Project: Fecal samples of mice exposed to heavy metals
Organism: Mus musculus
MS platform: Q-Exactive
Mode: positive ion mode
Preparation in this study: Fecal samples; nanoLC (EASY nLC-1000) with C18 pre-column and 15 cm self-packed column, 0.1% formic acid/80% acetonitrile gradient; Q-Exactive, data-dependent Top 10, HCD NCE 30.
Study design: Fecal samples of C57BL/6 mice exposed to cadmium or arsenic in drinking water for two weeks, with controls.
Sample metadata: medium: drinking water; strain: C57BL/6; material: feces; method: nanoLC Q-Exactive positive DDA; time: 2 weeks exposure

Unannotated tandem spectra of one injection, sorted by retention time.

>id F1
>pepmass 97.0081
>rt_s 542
# Ion m/z;RA
97.0081;100
78.9977;47
60.9873;20
69.0343;2

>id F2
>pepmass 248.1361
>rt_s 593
# Ion m/z;RA
248.1360;100
86.0971;58
84.0815;51
200.1158;50
146.0600;49
95.0498;46
230.1246;44
202.0865;40
202.1304;38
145.1016;37
131.0860;34
188.1155;34
212.1135;34
202.1077;32
146.1049;29
160.1204;28
105.0704;28
184.0974;28
93.0705;27
72.0816;27
119.0859;26
174.1362;25
190.0948;24
123.0809;24
158.1049;24
70.0660;24
109.0654;24
184.1204;24
160.0842;23
218.1259;22
120.0893;22
107.0860;22
95.0861;21
116.0711;21
213.1126;21
162.0999;21

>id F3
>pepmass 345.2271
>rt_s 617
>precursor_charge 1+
# Ion m/z;RA
95.0862;100
109.0654;98
81.0707;90
123.0809;88
116.0711;79
167.1071;73
291.1962;72
107.0861;69
93.0705;68
125.0965;67
109.1017;63
97.0654;61
121.1016;59
67.0551;54
273.1857;54
84.0815;51
86.0972;49
119.0860;47
70.0660;47
172.1338;46
221.1543;45
69.0708;44
169.0860;44
95.0498;44
60.0454;44
71.0500;43
135.0809;43
131.0860;40
111.0810;40
133.1016;39
137.0964;39
99.0811;39
145.1014;39
149.0966;37
83.0863;37
115.0759;37

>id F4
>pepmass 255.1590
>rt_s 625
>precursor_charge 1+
# Ion m/z;RA
219.1384;100
159.1172;87
81.0707;73
238.1080;66
119.0860;61
107.0861;58
173.1329;58
95.0862;57
163.1121;57
93.0706;55
145.1016;54
147.0808;53
209.1116;49
177.0917;48
135.0809;48
105.0704;47
201.1281;46
191.1070;44
97.0655;44
69.0708;43
151.1121;42
153.0914;41
137.0965;40
79.0550;40
133.1016;39
67.0551;39
201.0916;39
139.0759;39
195.1020;39
131.0860;39
123.0810;38
109.1017;38
173.0967;36
85.0292;36
219.1030;36
177.1280;36

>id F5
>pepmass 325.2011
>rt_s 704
# Ion m/z;RA
289.1807;100
95.0862;87
83.0499;85
133.1015;75
81.0707;68
123.0809;65
109.1017;64
93.0706;61
271.1700;59
86.0972;59
147.1174;58
107.0861;57
289.1447;57
151.0393;56
119.0860;56
121.1016;55
127.0758;53
139.0758;51
97.0654;48
151.1123;48
109.0655;48
95.0499;46
137.0965;44
179.1071;41
69.0707;40
105.0705;40
111.0810;39
279.0812;38
145.1014;38
132.1025;37
135.0806;37
149.0963;37
113.0601;36
307.1915;36
125.0964;35
325.2045;34

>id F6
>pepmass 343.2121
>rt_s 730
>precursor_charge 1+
# Ion m/z;RA
95.0861;100
81.0706;84
123.0809;79
97.0653;76
109.1017;72
121.1015;67
93.0705;62
116.0710;61
119.0859;57
107.0861;55
289.1806;55
125.0964;51
111.0809;49
109.0653;49
86.0971;48
139.1120;46
133.1014;44
271.1702;44
147.1171;42
99.0445;41
137.0963;40
123.1173;38
69.0707;38
70.0660;37
105.0705;36
261.1853;34
83.0862;34
95.0497;34
91.0548;34
113.0602;33
193.1230;33
149.0963;33
97.1017;33
67.0551;32
139.0757;32
193.0865;32

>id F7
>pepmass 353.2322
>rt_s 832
# Ion m/z;RA
81.0707;100
157.1015;94
95.0863;84
271.1703;80
159.1173;76
121.1016;70
109.1018;69
123.0808;69
335.2403;68
253.1595;65
127.0759;60
109.0654;53
107.0861;53
211.1489;50
317.2224;48
289.2168;46
235.1501;46
145.1015;46
93.0705;45
119.0861;44
137.0965;44
147.1173;42
245.1544;40
123.1173;40
197.1333;39
135.1170;39
133.1016;39
175.1485;38
125.0968;37
299.2018;36
297.1859;33
151.1122;32
225.1645;31
173.1331;31
171.1174;30
111.0812;30

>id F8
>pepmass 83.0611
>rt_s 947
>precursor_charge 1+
# Ion m/z;RA
55.0553;100
83.0609;53
57.0622;5

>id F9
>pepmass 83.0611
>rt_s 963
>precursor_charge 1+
# Ion m/z;RA
55.0553;100
83.0610;56
74.0974;6

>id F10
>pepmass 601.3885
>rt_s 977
# Ion m/z;RA
98.9848;100
155.0471;25
211.1100;12

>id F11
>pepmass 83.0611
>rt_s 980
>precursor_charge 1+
# Ion m/z;RA
55.0553;100
83.0611;42
71.0534;7
52.0548;6

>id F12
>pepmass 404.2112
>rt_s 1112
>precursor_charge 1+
# Ion m/z;RA
386.2007;100
322.2374;22
358.2058;22

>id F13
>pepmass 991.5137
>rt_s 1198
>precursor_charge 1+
# Ion m/z;RA
369.2797;100
355.2635;93
373.2736;33
387.2899;32
371.2588;7
935.7964;4
435.6580;3
89.9323;3

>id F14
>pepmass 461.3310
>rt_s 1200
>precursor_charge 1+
# Ion m/z;RA
227.0228;100
225.0435;78
211.0280;46
461.3329;14
229.0025;9
